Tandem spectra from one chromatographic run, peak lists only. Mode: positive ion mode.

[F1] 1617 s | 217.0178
Product m/z	I
89.014	3
98.078	6
129.073	5
155.048	15
156.036	7
157.061	100
158.091	20
161.031	8
168.176	3
173.089	16
173.973	4
175.086	5
175.964	32
189.101	2
199.155	49
199.936	2

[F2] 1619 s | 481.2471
Product m/z	I
109.031	3
111.081	3
151.110	7
153.120	4
191.119	4
195.060	4
240.041	4
253.160	4
267.282	3
275.086	16
283.257	3
347.417	4
349.166	5
365.321	4
369.228	3
379.324	5
382.313	5
391.340	3
393.417	10
399.284	10
407.439	6
417.451	13
418.326	4
420.466	5
421.370	19
423.452	10
425.333	39
426.234	7
435.470	24
437.286	4
439.280	5
444.531	5
445.505	18
462.532	37
463.428	100
464.400	15

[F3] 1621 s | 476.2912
Product m/z	I
151.155	2
195.116	6
219.166	2
225.116	2
277.158	3
307.310	3
311.223	4
315.214	3
351.768	2
360.375	3
364.376	3
365.448	2
376.402	6
377.337	11
385.335	7
389.293	4
391.145	6
393.480	2
394.421	3
398.261	3
404.998	2
416.295	4
417.438	11
418.325	12
419.290	7
420.371	9
429.132	2
430.377	3
431.411	3
434.339	3
441.314	34
444.460	2
457.438	20
458.402	38
459.427	100

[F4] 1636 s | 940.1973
Product m/z	I
340.057	16
538.309	4
566.220	100
584.227	67
853.724	6
855.527	6
879.740	2
882.754	2
895.958	2
904.781	2
921.687	7
922.667	2
923.511	6

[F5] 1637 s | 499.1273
Product m/z	I
129.027	8
154.984	5
164.913	9
207.049	7
220.977	6
244.245	5
255.168	12
267.177	10
285.266	6
313.360	7
315.332	34
324.259	6
343.282	7
351.327	7
367.213	7
369.307	12
373.361	11
377.422	11
379.318	7
393.333	5
399.428	6
411.334	6
417.329	16
425.405	11
437.045	9
439.481	7
441.372	36
442.149	9
443.289	31
450.451	10
455.419	9
457.359	20
464.420	10
480.419	50
481.436	100
482.446	28

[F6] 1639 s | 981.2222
Product m/z	I
281.929	21
401.352	27
428.657	22
430.185	28
503.234	19
507.937	33
525.699	41
584.308	18
632.489	18
644.074	22
674.348	18
716.979	41
717.735	27
729.637	18
742.688	29
805.333	27
824.541	18
834.308	20
842.548	21
843.919	18
896.335	100
899.273	17
921.526	33
922.725	39
923.653	43
929.015	26
937.295	26
937.932	19
946.012	21
946.802	26
955.214	21
959.489	34
962.826	24
963.715	60
965.007	24
967.937	21

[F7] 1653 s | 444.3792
Product m/z	I
109.116	3
161.064	3
185.186	3
188.209	2
296.353	11
301.341	3
318.671	3
341.335	2
346.829	3
356.393	2
358.835	3
360.272	3
367.313	5
368.430	2
369.272	2
370.370	3
371.341	3
384.316	7
386.463	11
387.386	5
388.367	8
398.393	9
400.309	5
408.439	5
426.426	100
427.447	29
429.193	2

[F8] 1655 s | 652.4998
Product m/z	I
171.050	42
227.116	100
303.299	2
566.957	4
592.575	4
594.579	5
634.380	8
635.451	25

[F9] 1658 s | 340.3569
Product m/z	I
239.255	2
281.327	4
295.330	3
298.337	100
304.367	2
322.319	16
323.306	7
325.073	3

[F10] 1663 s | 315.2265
Product m/z	I
97.101	1
111.117	1
117.070	2
187.112	1
273.977	1
296.332	25
297.335	10
315.227	100

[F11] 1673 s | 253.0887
Product m/z	I
59.072	35
97.130	5
99.116	3
109.112	3
111.110	6
115.066	2
123.157	3
133.008	3
137.127	8
138.094	11
149.079	5
151.045	2
165.132	10
168.940	8
179.197	5
181.095	3
193.145	27
194.991	98
196.095	12
197.235	3
207.234	9
211.079	48
217.178	9
221.189	5
225.228	4
235.264	100
236.270	15

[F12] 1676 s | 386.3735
Product m/z	I
111.118	4
128.953	10
132.103	5
250.105	5
282.317	8
300.324	7
324.325	9
325.330	26
326.302	5
340.301	6
350.376	6
368.389	100
369.279	6

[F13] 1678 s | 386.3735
Product m/z	I
172.184	2
218.035	3
250.209	3
324.348	4
325.404	11
326.326	7
330.350	3
340.302	2
350.397	6
351.396	2
358.229	2
368.371	100
369.271	31
377.770	2

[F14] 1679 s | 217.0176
Product m/z	I
107.125	4
110.931	4
115.119	7
116.023	4
145.067	3
155.140	19
157.098	100
158.005	9
160.999	5
164.168	4
173.074	45
174.090	4
174.986	20
175.996	15
182.201	3
189.104	13
193.991	3
198.074	14
199.107	49
200.100	8

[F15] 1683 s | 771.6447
Product m/z	I
184.050	13
221.078	13
295.132	12
386.182	9
399.299	9
463.341	14
465.413	9
481.495	12
501.907	12
533.331	14
599.679	15
626.237	10
648.576	11
673.571	100
674.802	19
677.479	13
684.085	23
685.814	10
686.758	49
687.451	10
697.507	16
699.514	12
708.843	10
709.792	10
711.681	40
713.730	33
727.477	26
728.629	23
729.695	18
735.655	13
736.633	23
741.175	15
743.865	28
753.657	90
754.593	22
755.736	11

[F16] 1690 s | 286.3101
Product m/z	I
104.949	5
202.123	3
226.151	17
244.280	3
268.314	100
269.215	25

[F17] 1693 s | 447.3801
Product m/z	I
85.064	15
99.126	21
127.150	4
141.089	47
148.994	14
163.131	5
177.085	5
197.158	4
205.220	6
209.253	4
277.241	6
279.145	4
281.260	5
287.147	6
289.091	49
297.306	5
307.303	31
321.273	6
340.762	5
343.168	6
345.377	4
349.355	5
359.383	4
361.214	8
363.073	6
365.359	5
387.322	17
389.384	24
391.319	7
401.368	7
405.433	6
411.342	8
418.697	6
429.325	100
430.327	30
431.238	35

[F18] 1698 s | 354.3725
Product m/z	I
102.991	35
175.083	17
284.322	3
294.302	9
296.224	3
309.380	9
312.299	6
318.365	2
319.265	6
326.374	4
336.324	100
337.259	16

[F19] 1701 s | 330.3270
Product m/z	I
96.968	2
129.963	3
138.057	2
143.834	2
148.845	5
187.160	4
189.151	2
191.173	2
198.079	4
207.142	3
209.022	3
229.192	16
245.053	2
247.162	4
249.170	3
252.303	4
253.084	4
256.255	6
261.252	3
267.200	2
270.185	44
272.193	3
274.333	3
288.271	2
295.808	4
310.380	2
311.300	19
312.331	100
313.289	77

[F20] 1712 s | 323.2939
Product m/z	I
95.085	64
97.101	27
109.065	12
109.101	96
111.117	29
113.060	53
121.101	12
123.081	26
123.117	100
127.075	23
135.117	12
137.096	27
137.133	67
141.091	22
151.112	26
151.148	61
155.107	26
165.128	23
165.164	37
169.123	14
179.143	24
179.179	26
183.138	20
193.159	16
193.195	21
197.154	17
207.175	15
211.170	13
221.190	21
225.185	11
235.206	12
239.201	12
277.289	30
287.274	16
305.284	50
323.293	85

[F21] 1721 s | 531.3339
Product m/z	I
122.072	13
128.953	8
131.074	5
150.151	6
154.052	5
272.250	5
309.162	12
361.270	17
404.856	5
443.229	6
475.261	100
531.326	15

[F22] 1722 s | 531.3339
Product m/z	I
122.013	2
271.251	4
277.254	3
323.319	2
361.355	9
383.306	2
389.333	3
402.348	2
410.370	5
414.744	3
417.480	4
441.428	10
443.453	3
446.278	6
457.392	3
471.267	7
472.394	3
473.393	13
475.344	100
485.555	5
486.582	2
488.453	3
495.135	5
496.065	4
496.876	3
497.594	7
512.775	10
513.588	37
522.674	5

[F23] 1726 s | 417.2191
Product m/z	I
263.047	11
305.094	32
307.110	6
319.110	14
361.157	100
363.173	8
375.172	4
417.220	60

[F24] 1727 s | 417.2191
Product m/z	I
297.298	3
305.087	4
319.119	7
361.143	100
363.186	13
375.262	9
381.386	2
398.671	3
399.456	11
400.348	2

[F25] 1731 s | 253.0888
Product m/z	I
57.031	2
59.067	24
81.014	7
83.112	2
95.122	2
109.054	5
113.062	13
123.130	6
127.096	5
137.070	6
139.066	3
142.952	2
151.078	3
169.039	12
174.910	11
177.045	4
178.132	2
180.214	3
181.145	4
189.199	7
193.019	41
195.042	81
196.049	12
207.161	15
211.028	49
217.210	14
223.277	2
225.216	13
235.076	100
236.179	14
237.815	2

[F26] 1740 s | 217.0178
Product m/z	I
110.996	9
114.007	3
129.034	11
135.093	8
155.135	17
156.144	4
157.188	100
158.119	4
173.056	10
174.132	4
175.097	9
176.046	3
180.199	7
189.130	14
198.163	10
199.158	34

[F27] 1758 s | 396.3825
Product m/z	I
95.039	4
109.054	2
336.319	2
337.198	3
339.342	3
352.333	3
354.360	100
368.386	10
378.313	19
379.267	10

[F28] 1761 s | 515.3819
Product m/z	I
123.014	3
163.134	4
209.177	3
243.259	3
269.154	3
289.256	6
295.245	3
309.158	3
327.233	5
335.314	3
343.267	5
375.449	3
405.768	3
411.312	6
413.435	4
422.300	4
425.476	5
430.145	18
431.080	5
432.352	3
439.430	3
450.800	5
453.424	5
454.532	4
455.388	5
456.750	5
457.533	15
459.252	33
460.359	5
469.524	3
471.354	3
472.346	5
479.436	8
485.197	4
497.401	100
498.459	19

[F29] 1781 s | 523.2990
Product m/z	I
116.963	25
193.022	12
221.169	18
247.139	3
297.217	4
309.249	9
323.316	2
325.192	47
401.252	100
445.408	3
504.939	3
505.560	11

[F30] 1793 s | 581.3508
Product m/z	I
171.159	11
239.111	15
299.227	8
341.271	8
365.279	12
369.381	10
381.391	9
393.350	8
394.430	7
419.480	20
433.404	8
449.441	9
451.321	8
466.283	15
483.270	13
496.727	42
497.508	8
499.341	41
503.704	7
507.513	10
509.565	8
519.477	88
520.389	69
521.434	63
522.397	9
523.392	35
525.368	17
527.976	9
535.255	10
537.009	12
545.367	24
546.302	17
562.534	53
563.571	100
564.573	48
565.448	13

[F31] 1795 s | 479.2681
Product m/z	I
123.040	4
138.180	3
142.991	4
153.148	4
155.123	7
181.183	4
195.160	6
207.178	6
209.128	4
213.072	5
223.096	5
233.247	4
261.106	5
293.290	5
295.247	4
323.242	4
357.206	5
390.375	4
394.211	4
395.390	4
397.423	6
404.439	4
412.406	4
417.296	5
419.404	30
421.503	5
423.341	6
433.390	9
434.522	8
437.532	7
443.333	18
447.446	6
451.709	5
460.498	37
461.559	100
462.540	12

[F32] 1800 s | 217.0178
Product m/z	I
113.979	3
114.981	25
119.053	2
128.896	11
131.002	6
135.050	5
155.109	65
157.004	100
157.997	6
161.178	7
173.037	22
176.044	12
198.148	2
199.167	16
200.065	10

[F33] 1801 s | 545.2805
Product m/z	I
111.087	2
128.953	3
140.143	2
153.971	1
164.920	2
182.045	2
191.082	2
215.871	1
256.041	1
267.251	1
351.355	1
388.434	1
432.386	3
545.282	100

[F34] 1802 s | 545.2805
Product m/z	I
219.138	5
277.289	5
293.328	6
363.414	6
399.258	9
403.672	5
405.464	17
406.468	5
420.890	5
432.474	17
433.534	8
446.430	5
450.485	6
457.475	9
458.476	21
460.770	9
463.654	18
469.421	10
482.555	5
484.991	13
486.819	25
487.562	36
488.425	5
489.539	8
499.849	5
501.601	12
503.519	5
508.514	9
509.434	21
510.558	11
517.453	10
525.953	6
526.731	28
527.598	100
528.790	15
537.461	5

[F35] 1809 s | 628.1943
Product m/z	I
207.133	9
223.066	34
264.322	8
286.312	5
287.360	5
355.089	52
371.184	100
383.422	10
415.365	7
439.477	8
445.293	30
453.238	6
474.455	6
495.478	8
502.995	6
509.574	7
516.702	10
517.532	7
522.516	7
527.651	5
540.462	6
541.503	12
543.121	16
553.701	9
565.432	6
567.493	14
568.363	20
569.593	24
570.634	8
574.389	6
583.631	8
593.236	36
609.570	19
610.576	41
611.528	32
613.462	6

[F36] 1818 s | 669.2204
Product m/z	I
167.027	17
283.274	29
311.368	16
347.237	10
355.233	11
363.336	13
384.674	32
401.269	10
420.169	11
425.098	10
463.542	13
469.347	13
477.407	12
484.462	27
487.285	11
497.407	18
505.480	9
554.076	17
555.486	16
571.639	88
584.315	30
587.526	18
588.626	11
589.347	12
593.637	22
600.852	11
608.595	12
609.507	29
611.366	41
617.622	19
623.714	14
624.976	20
626.997	18
633.563	27
651.097	100
652.010	20

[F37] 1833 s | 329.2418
Product m/z	I
113.058	6
123.120	5
137.044	5
163.146	5
167.102	4
175.021	11
177.034	4
181.111	8
183.044	10
185.113	6
187.174	4
189.236	10
195.089	7
197.167	6
207.166	8
209.196	5
237.018	4
245.209	4
250.891	31
253.067	55
255.215	21
267.273	8
268.229	29
269.185	16
273.230	7
282.325	6
285.207	11
286.317	3
287.275	7
287.900	3
297.239	6
298.334	93
299.335	21
310.365	88
311.284	100
320.994	4

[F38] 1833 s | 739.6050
Product m/z	I
107.023	5
143.844	6
154.101	5
160.128	5
170.019	5
174.203	5
214.976	6
275.171	5
307.807	6
329.243	100
330.249	12
338.356	6
381.184	10
580.699	5
629.481	7

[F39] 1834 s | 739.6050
Product m/z	I
239.124	4
271.252	4
329.201	100
330.360	16
375.087	5
380.742	8
381.392	5
411.344	4
433.241	17
455.168	45
456.091	6
495.494	5
522.416	4
537.531	6
548.315	10
549.424	6
557.394	5
571.245	5
591.064	5
599.684	4
619.635	5
635.618	5
641.634	9
653.454	4
654.494	11
678.697	14
679.605	25
680.642	20
681.535	28
682.450	6
696.389	20
697.440	5
703.563	82
709.636	5
721.707	71
722.562	24

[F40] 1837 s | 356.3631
Product m/z	I
267.021	3
268.140	9
286.166	3
295.369	11
296.207	2
297.835	3
309.322	3
310.378	11
311.351	3
338.392	100
339.370	19
340.247	2

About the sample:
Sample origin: Homo sapiens
Mass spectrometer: LTQ Orbitrap Velos
Preparation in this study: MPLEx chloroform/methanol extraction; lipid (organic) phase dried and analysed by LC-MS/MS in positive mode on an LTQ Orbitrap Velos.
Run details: treatment: MERS-CoV delta4b mutant infection; material: Calu-3 2B4 cells; method: lipidomics, positive mode; time: 0 hours
Study: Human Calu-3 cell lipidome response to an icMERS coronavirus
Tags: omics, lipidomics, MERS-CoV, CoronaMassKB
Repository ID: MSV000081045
